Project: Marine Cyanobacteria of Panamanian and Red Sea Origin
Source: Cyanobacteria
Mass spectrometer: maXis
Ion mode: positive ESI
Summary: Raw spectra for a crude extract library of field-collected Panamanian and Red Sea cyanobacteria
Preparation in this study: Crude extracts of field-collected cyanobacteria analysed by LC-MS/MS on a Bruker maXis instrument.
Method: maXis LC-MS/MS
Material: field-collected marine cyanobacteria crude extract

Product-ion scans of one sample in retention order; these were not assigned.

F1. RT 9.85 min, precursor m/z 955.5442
(955.544 999); (617.222 620); (645.221 376); (627.210 331); (646.223 321); (618.227 309); (601.226 307); (677.238 282); (678.248 236); (619.230 188); (599.212 169); (567.186 157); (595.181 147); (628.212 145); (647.217 132); (679.239 125); (525.176 119); (602.226 110)

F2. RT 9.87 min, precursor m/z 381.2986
(381.298 999); (184.075 45); (238.087 26); (129.016 26); (143.089 25); (336.241 25); (374.306 25); (149.134 18); (379.279 16)

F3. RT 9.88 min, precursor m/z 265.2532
(265.253 999); (263.236 156); (109.100 51); (126.091 43); (263.162 41); (207.212 34); (256.304 33); (249.181 27); (107.085 27); (165.130 26); (193.200 26); (113.094 25); (248.240 23)

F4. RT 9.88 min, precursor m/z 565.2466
(565.248 999); (503.243 252); (197.130 222); (145.100 219); (119.087 176); (175.148 172); (171.120 167); (221.131 167); (521.251 142); (121.104 130); (161.132 124); (196.121 124); (478.229 122); (265.184 119); (390.260 119); (420.237 115); (173.133 111); (421.238 109)

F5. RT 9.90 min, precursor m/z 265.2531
(265.252 999); (263.237 164); (149.130 83); (93.069 80); (203.139 62); (137.096 61); (97.112 60); (140.112 60); (113.129 58); (263.193 53); (124.083 49); (139.113 49); (97.066 46); (123.080 43); (126.091 42); (247.237 42); (245.226 39); (249.223 36)

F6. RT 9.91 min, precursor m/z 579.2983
(579.295 999); (184.075 383); (104.106 206); (561.309 191); (551.265 169); (576.452 164); (561.279 149); (551.302 145); (550.278 140); (433.236 131); (552.268 104); (135.122 99); (425.686 93); (362.265 92); (442.667 91); (462.223 91); (521.291 91); (577.533 89)

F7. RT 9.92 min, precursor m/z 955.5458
(955.544 999); (677.245 596); (645.218 501); (555.188 412); (678.249 397); (627.208 391); (572.190 326); (573.196 275); (628.211 220); (617.225 209); (646.222 203); (556.191 191); (679.250 179); (618.227 146); (647.219 146); (574.192 120); (629.211 114); (557.185 106)

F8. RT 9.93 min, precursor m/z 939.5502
(629.224 999); (939.547 829); (661.251 706); (630.225 506); (662.253 330); (631.224 241); (597.198 217); (663.249 150); (557.199 147); (556.195 146); (647.228 96); (664.253 65); (558.210 64); (184.072 60); (588.218 55); (559.189 54); (602.234 54); (599.209 52)

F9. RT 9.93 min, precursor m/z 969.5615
(969.564 999); (627.206 507); (659.235 427); (645.218 360); (693.247 315); (555.188 281); (595.178 276); (694.250 265); (586.205 246); (628.209 228); (615.236 225); (596.188 224); (692.265 222); (587.208 199); (660.239 171); (661.242 148); (691.255 148); (630.216 147)

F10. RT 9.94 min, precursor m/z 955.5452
(955.543 999); (555.187 649); (677.246 609); (627.209 509); (645.220 441); (572.190 436); (573.195 298); (678.247 269); (628.211 249); (646.221 249); (556.189 222); (617.224 205); (557.185 181); (647.219 159); (574.194 155); (629.212 154); (679.247 150); (618.229 119)

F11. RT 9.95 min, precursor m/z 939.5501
(939.548 999); (629.225 978); (661.250 627); (630.226 495); (556.195 385); (662.254 332); (631.226 294); (557.199 231); (663.250 211); (558.199 136); (597.198 134); (569.201 86); (598.199 83); (524.169 83); (587.212 81); (632.226 77); (664.252 67); (647.237 64)

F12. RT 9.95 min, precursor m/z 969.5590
(969.558 999); (691.260 317); (627.207 231); (555.186 218); (595.185 179); (629.206 160); (645.213 157); (692.265 156); (660.238 153); (628.211 148); (693.247 147); (646.236 138); (586.206 137); (659.236 135); (596.181 124); (556.186 120); (694.248 111); (661.236 96)

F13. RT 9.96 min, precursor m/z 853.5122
(575.215 999); (184.072 624); (853.509 516); (576.217 385); (577.210 161); (850.700 137); (849.700 128); (557.207 127); (515.190 116); (593.227 116); (502.190 111); (851.701 97); (517.204 93); (635.395 86); (807.998 81); (450.273 77); (206.135 76); (416.686 76)

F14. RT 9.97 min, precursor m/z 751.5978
(184.074 999); (751.595 283); (185.076 83); (125.000 50)

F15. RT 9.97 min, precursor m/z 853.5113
(575.210 999); (184.073 748); (853.510 389); (576.216 341); (577.216 220); (557.202 132); (851.722 126); (502.186 109); (850.695 98); (513.213 76); (539.191 72); (558.243 67); (851.542 61); (569.430 60); (553.334 59); (667.545 57); (185.079 56); (579.237 56)

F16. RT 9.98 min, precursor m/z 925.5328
(922.005 999); (923.012 452); (925.531 282); (629.227 241); (556.197 225); (557.198 169); (924.020 126); (630.227 84); (789.989 82); (184.073 80); (677.969 73); (587.199 54); (631.223 49); (558.184 44); (551.189 44); (551.530 42); (559.199 42); (573.203 39)

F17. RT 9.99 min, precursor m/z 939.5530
(556.197 999); (629.225 907); (939.548 877); (557.200 481); (630.227 471); (661.250 433); (662.253 260); (558.197 236); (631.226 206); (663.251 112); (569.201 73); (587.212 68); (597.197 63); (632.227 56); (559.199 55); (574.206 55); (570.206 40); (575.205 37)

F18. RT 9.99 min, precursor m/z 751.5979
(184.073 999); (751.595 391); (185.077 59); (124.998 33)

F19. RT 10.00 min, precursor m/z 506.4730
(506.470 999); (504.469 133); (504.428 89); (147.099 65); (166.998 52); (410.219 51); (125.074 49); (284.156 49); (286.258 43); (160.112 40); (283.172 39); (111.118 37); (258.221 34)

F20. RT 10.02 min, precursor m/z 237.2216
(237.220 999); (235.205 302); (235.169 156); (111.080 118); (183.134 110); (111.117 98); (90.005 78); (136.086 73); (123.077 65)

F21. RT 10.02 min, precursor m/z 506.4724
(506.471 999); (160.113 112); (290.147 58); (408.361 58); (93.117 55); (503.318 40); (504.466 35)

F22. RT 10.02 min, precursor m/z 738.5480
(184.073 999); (738.539 216); (359.261 72); (736.530 72); (185.075 71); (204.088 53); (253.073 46); (280.297 43); (597.491 42); (736.672 40); (370.185 38); (415.270 36); (735.593 34); (735.532 34); (124.998 32); (735.496 32); (443.701 30)

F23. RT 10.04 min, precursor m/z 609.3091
(609.306 999); (581.310 278); (580.303 170); (577.281 165); (479.246 159); (582.316 135); (565.281 102); (549.287 90); (551.264 87); (476.220 86); (521.290 86); (578.283 67); (579.295 59); (522.294 57); (553.281 56); (552.267 54); (566.283 49); (591.299 47)

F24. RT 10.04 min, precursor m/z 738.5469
(184.073 999); (738.544 231); (185.075 85); (381.292 56); (736.532 53); (597.477 45); (125.000 45); (253.069 40); (734.563 38); (500.404 38); (736.479 34); (378.279 34); (204.091 32); (393.211 32)

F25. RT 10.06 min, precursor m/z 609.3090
(609.306 999); (581.309 303); (577.280 194); (580.302 178); (479.241 132); (565.280 106); (582.313 105); (476.218 104); (553.277 98); (551.269 71); (521.292 69); (549.286 69); (578.284 67); (566.286 64); (591.291 58); (480.245 52); (522.289 44); (503.244 40)

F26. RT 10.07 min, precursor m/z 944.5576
(941.550 999); (558.196 831); (940.549 822); (557.198 816); (631.227 538); (630.227 497); (942.549 421); (556.196 369); (629.224 297); (663.250 252); (662.250 234); (559.199 214); (632.228 188); (661.250 117); (664.253 102); (570.209 75); (575.209 69); (589.215 66)

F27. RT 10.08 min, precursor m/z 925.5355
(922.009 999); (923.008 425); (556.193 140); (925.527 133); (184.075 129); (629.223 103); (630.222 87); (790.000 81); (605.230 72); (924.013 59); (922.532 56); (597.185 55); (786.561 48); (647.239 45); (399.297 45); (645.251 41); (454.949 40); (569.203 40)

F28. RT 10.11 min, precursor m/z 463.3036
(463.304 999); (460.329 37); (165.091 32); (461.304 31); (429.375 31); (181.098 30); (351.183 30); (441.317 29); (318.357 28); (448.806 26); (210.175 25); (183.114 24); (187.151 24); (336.198 24); (352.178 18)

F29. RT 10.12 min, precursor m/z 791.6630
(184.074 999); (791.663 150); (788.508 54); (463.303 47); (185.078 46); (789.519 44); (168.079 42); (609.535 37); (581.487 36); (606.595 34); (184.043 34); (789.560 33); (611.531 32); (778.583 31)

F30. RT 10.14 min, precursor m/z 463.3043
(463.304 999); (141.051 34); (401.266 24); (184.068 24); (148.085 23); (155.071 22); (447.390 19); (287.188 18); (351.172 18); (239.112 16); (408.241 16); (461.310 15)

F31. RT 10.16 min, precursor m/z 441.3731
(441.372 999); (287.233 151); (181.049 132); (161.135 127); (247.204 125); (189.165 123); (255.119 117); (439.312 113); (125.139 106); (199.063 104); (175.147 94); (255.188 87); (109.100 78); (107.085 77); (407.380 77); (203.184 75); (271.198 75); (290.248 75)

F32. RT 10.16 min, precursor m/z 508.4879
(508.487 999); (506.470 530); (505.350 237); (147.103 125); (443.295 91); (506.366 89); (171.086 88); (195.141 85); (160.113 64); (356.334 53)

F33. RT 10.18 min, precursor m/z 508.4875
(508.485 999); (506.466 497); (160.110 75); (162.100 71); (174.141 67); (123.048 62); (453.266 62); (147.106 56); (253.211 54); (505.360 49); (491.445 46); (300.264 44); (506.358 40)

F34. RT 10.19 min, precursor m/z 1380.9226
(939.548 999); (940.552 585); (629.224 491); (941.548 435); (630.226 420); (661.251 347); (631.219 251); (942.555 183); (662.253 157); (751.609 97); (664.258 93); (943.560 81); (548.461 73); (939.696 71); (663.250 63); (632.221 62); (941.227 52); (647.229 51)

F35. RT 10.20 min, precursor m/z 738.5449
(184.073 999); (738.543 430); (185.077 72); (124.998 67); (186.074 36)

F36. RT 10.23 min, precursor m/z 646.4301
(646.425 999); (644.411 711); (234.147 248); (474.277 207); (584.395 207); (177.095 175); (642.422 172); (320.152 141); (216.100 136); (280.154 136); (643.577 136); (472.272 120); (586.404 115); (362.159 113); (321.143 111); (587.404 111); (207.141 110); (262.145 104)

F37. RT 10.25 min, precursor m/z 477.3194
(477.319 999); (153.054 104); (181.117 77); (117.074 53); (98.057 52); (159.139 52); (285.146 52); (253.209 49); (184.073 48); (367.317 48); (137.090 47); (280.104 47); (151.071 47); (185.131 43); (209.085 42); (217.201 42); (456.460 38); (171.116 37)

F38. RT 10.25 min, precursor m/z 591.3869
(591.383 999); (588.422 110); (480.286 85); (167.070 83); (297.093 83); (449.397 78); (164.086 72); (425.686 71); (361.270 70); (279.183 69); (279.272 68); (253.070 67); (450.409 67); (572.309 64); (312.309 55); (589.506 55); (282.273 54); (479.261 54)

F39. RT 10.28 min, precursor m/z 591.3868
(591.387 999); (479.254 102); (141.074 92); (449.395 90); (459.328 87); (135.120 83); (424.677 79); (266.162 70); (589.442 70); (165.089 68); (450.400 66); (461.262 59); (311.298 58); (480.249 57); (588.398 55); (405.181 54); (367.141 52)

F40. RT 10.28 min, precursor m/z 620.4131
(620.407 999); (594.318 211); (617.931 174); (606.453 131); (617.442 93); (333.183 88); (618.490 86); (234.155 85); (493.244 84); (452.297 82); (481.271 82); (340.172 80); (378.326 79); (618.434 79); (190.153 77); (335.208 77); (477.319 77); (370.296 76)

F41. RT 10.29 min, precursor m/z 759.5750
(184.072 999); (759.572 352); (477.322 101); (757.513 98); (756.527 91); (755.529 75); (196.074 69); (758.025 68); (577.462 60); (648.455 60); (478.326 59); (535.328 55); (702.452 54); (647.449 53); (379.267 50); (757.460 49); (185.078 49); (757.639 47)

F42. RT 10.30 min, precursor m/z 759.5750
(184.073 999); (759.572 616); (757.493 162); (125.001 115); (756.647 98); (146.984 91); (755.547 91); (259.097 66); (756.542 66); (509.321 65); (577.534 65); (498.366 63); (185.077 61); (590.441 61); (371.312 55); (133.116 55); (703.499 55); (193.090 54)

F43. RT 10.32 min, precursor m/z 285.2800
(285.278 999); (245.188 166); (173.148 138); (187.163 103); (156.095 100); (174.882 92); (145.118 90); (100.964 89); (171.065 84); (171.115 83); (135.117 82); (283.135 76); (229.196 66); (149.132 64); (139.107 63); (159.139 61); (215.198 60); (177.167 55)

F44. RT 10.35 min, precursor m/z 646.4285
(646.426 999); (644.420 174); (559.270 147); (643.587 125); (280.158 111); (644.587 109); (643.455 93); (205.087 92); (414.261 90); (633.316 83); (586.409 82); (150.128 80); (526.391 80); (643.520 78); (415.270 70); (474.283 70); (333.173 69); (477.314 69)

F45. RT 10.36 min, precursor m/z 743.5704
(184.074 999); (743.567 259); (740.549 113); (739.543 103); (302.206 61); (477.321 61); (185.074 54); (478.327 45); (741.525 40); (125.001 38); (741.595 38); (731.941 35); (80.989 32); (273.204 32); (171.071 32); (327.254 32)

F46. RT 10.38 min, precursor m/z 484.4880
(484.487 999); (482.470 82); (319.266 45); (467.390 37); (133.102 30); (147.105 29); (481.433 29); (253.187 28); (240.269 27)

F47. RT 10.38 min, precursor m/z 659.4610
(659.458 999); (269.152 259); (599.441 216); (417.272 193); (334.133 182); (487.319 133); (223.143 117); (547.330 117); (521.442 107); (363.264 98); (548.332 98); (657.420 93); (353.201 91); (306.125 90); (445.263 90); (495.264 90); (465.334 81); (335.128 79)

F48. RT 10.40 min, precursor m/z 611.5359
(611.535 999); (609.307 469); (115.087 391); (116.076 144); (609.575 122); (237.223 99); (175.145 97); (353.273 95); (461.225 92); (475.348 92); (591.304 92); (351.301 91); (197.949 89); (282.686 88); (352.286 86); (593.518 86); (608.412 86); (369.303 85)

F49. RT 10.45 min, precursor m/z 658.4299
(658.428 999); (274.142 198); (246.147 189); (292.157 170); (486.280 145); (426.260 142); (599.407 139); (546.298 123); (598.406 92); (538.384 75); (201.130 66); (228.139 62); (656.467 62); (275.151 55); (230.153 55); (487.284 54); (229.149 52); (247.140 48)

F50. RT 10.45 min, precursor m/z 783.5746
(413.266 999); (393.297 826); (184.073 354); (391.281 262); (394.300 261); (414.269 222); (392.288 149); (301.137 129); (415.269 72); (780.559 69); (185.076 54); (783.567 54); (781.552 53); (395.302 51); (302.145 43); (333.167 40); (125.001 35); (477.314 35)

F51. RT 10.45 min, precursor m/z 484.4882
(484.487 999); (240.266 102); (334.224 64); (481.284 57); (109.103 47); (225.982 47); (482.132 47); (482.426 31); (482.480 29)

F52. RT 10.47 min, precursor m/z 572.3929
(572.392 999); (248.128 179); (202.122 168); (230.120 121); (266.139 105); (460.266 94); (569.427 89); (249.129 83); (400.246 74); (570.548 61); (401.250 53); (288.122 51); (317.171 49); (570.436 49); (175.108 48); (220.134 44); (185.116 43); (203.122 42)

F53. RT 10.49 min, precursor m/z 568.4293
(568.427 999); (248.126 800); (476.364 762); (266.141 648); (202.121 459); (157.100 363); (145.102 351); (220.133 320); (378.259 293); (400.246 281); (171.117 252); (237.163 235); (460.268 229); (119.086 226); (477.373 223); (275.179 206); (201.162 205); (512.373 205)

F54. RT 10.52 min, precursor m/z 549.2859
(549.287 999); (248.128 644); (266.138 451); (521.290 345); (378.263 302); (202.124 263); (435.252 198); (547.503 179); (175.113 177); (267.140 156); (220.131 150); (434.225 146); (249.135 143); (203.121 124); (243.132 108); (221.118 105); (447.212 95); (147.116 85)

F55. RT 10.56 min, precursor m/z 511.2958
(511.294 999); (165.089 77); (508.484 72); (509.490 63); (429.375 37); (466.882 31); (115.033 30); (166.086 23)

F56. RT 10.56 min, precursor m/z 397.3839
(397.382 999); (147.119 236); (161.134 236); (175.148 178); (215.184 140); (133.100 103); (189.162 99); (95.086 96); (148.122 93); (203.180 93); (119.085 82); (299.270 82); (151.149 81); (201.164 81); (184.074 79); (229.198 72); (287.279 65); (257.225 63)

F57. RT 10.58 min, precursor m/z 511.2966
(511.294 999); (165.091 93); (509.492 36); (509.327 28); (509.264 27); (508.487 21); (184.066 18); (360.224 18); (493.411 17); (212.952 16); (417.490 16); (329.290 16); (217.113 15); (137.099 15); (425.285 15); (509.571 14); (133.062 13); (254.282 12)

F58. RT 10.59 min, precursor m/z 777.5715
(777.569 999); (184.074 659); (511.307 97); (185.076 85); (775.561 82); (591.559 81); (775.649 78); (445.114 69); (773.587 67); (774.664 66); (774.581 62); (596.500 56); (775.457 55); (111.085 54); (488.300 52); (104.103 50); (447.816 50); (225.191 49)

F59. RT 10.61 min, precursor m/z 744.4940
(744.490 999); (184.074 923); (603.477 285); (279.269 140); (131.089 120); (164.011 102); (185.081 99); (448.145 97); (361.267 87); (701.447 86); (741.612 80); (120.968 78); (321.081 78); (511.295 78); (447.132 77); (608.502 77); (73.993 71); (461.207 70)

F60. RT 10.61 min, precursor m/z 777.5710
(184.073 999); (777.574 549); (773.572 108); (590.511 82); (185.080 80); (591.522 65); (165.140 64); (491.332 62); (774.533 60); (775.479 60); (201.968 56); (775.565 54); (462.293 53); (533.351 52); (603.415 52); (315.095 49); (775.635 49); (98.093 45)
